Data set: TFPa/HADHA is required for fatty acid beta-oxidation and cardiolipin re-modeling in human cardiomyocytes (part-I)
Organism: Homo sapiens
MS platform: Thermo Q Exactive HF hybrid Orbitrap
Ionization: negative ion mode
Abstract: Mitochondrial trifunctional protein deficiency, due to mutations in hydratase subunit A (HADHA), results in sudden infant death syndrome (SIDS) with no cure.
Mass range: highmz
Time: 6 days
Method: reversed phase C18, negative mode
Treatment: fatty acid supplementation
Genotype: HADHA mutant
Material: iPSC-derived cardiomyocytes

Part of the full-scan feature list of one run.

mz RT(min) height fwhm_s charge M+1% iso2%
1307.745 4.37 1.5e5 2 1 75 28
1698.089 4.39 2.9e5 3 1 83 42
1722.090 4.40 2.5e6 2 1 98 59
1794.086 4.40 1.0e6 5 1 102 59
1686.106 4.41 1.3e6 2 1 104 63
1558.023 4.41 2.1e5 4 1 91 69
1582.021 4.41 1.5e5 4 1 84 -
1772.106 4.41 4.4e7 3 1 105 60
1748.106 4.41 6.4e6 3 1 101 58
1647.070 4.41 7.8e5 4 1 98 -
1771.092 4.41 3.4e5 4 - - -
1658.075 4.41 3.0e5 3 1 87 -
1771.811 4.41 2.9e5 3 - - -
1772.394 4.41 2.9e5 3 - - -
1772.332 4.41 2.1e5 2 1 105 67
1212.744 4.41 1.7e5 4 1 50 -
1736.122 4.41 1.6e5 2 1 78 54
1684.091 4.41 1.5e5 4 - - -
1774.403 4.42 1.5e5 4 - - -
1773.399 4.43 2.4e5 4 - - -
1211.741 4.43 1.5e5 4 - - -
1770.087 4.43 2.5e5 5 - - -
1608.058 4.45 3.9e6 3 1 95 52
1584.055 4.45 4.2e5 3 - - -
1444.011 4.45 2.2e5 2 1 73 39
1685.095 4.45 1.6e5 4 - - -
1798.119 4.45 2.2e6 2 1 104 62
1604.113 4.45 3.1e5 3 1 107 57
1634.074 4.45 6.1e6 2 1 94 52
1665.096 4.45 6.3e5 3 1 93 61
1673.085 4.45 4.3e5 4 - - -
1712.121 4.45 3.9e5 3 1 111 57
1641.096 4.45 2.9e5 4 1 101 -
1470.027 4.46 7.1e5 2 1 85 43
1697.084 4.46 6.4e5 3 1 94 63
1660.090 4.46 4.7e5 3 1 99 60
1691.115 4.46 2.2e5 3 1 110 -
1656.055 4.47 1.6e5 3 1 94 -
1574.090 4.48 8.3e5 3 1 98 52
1527.064 4.48 5.2e5 2 1 98 47
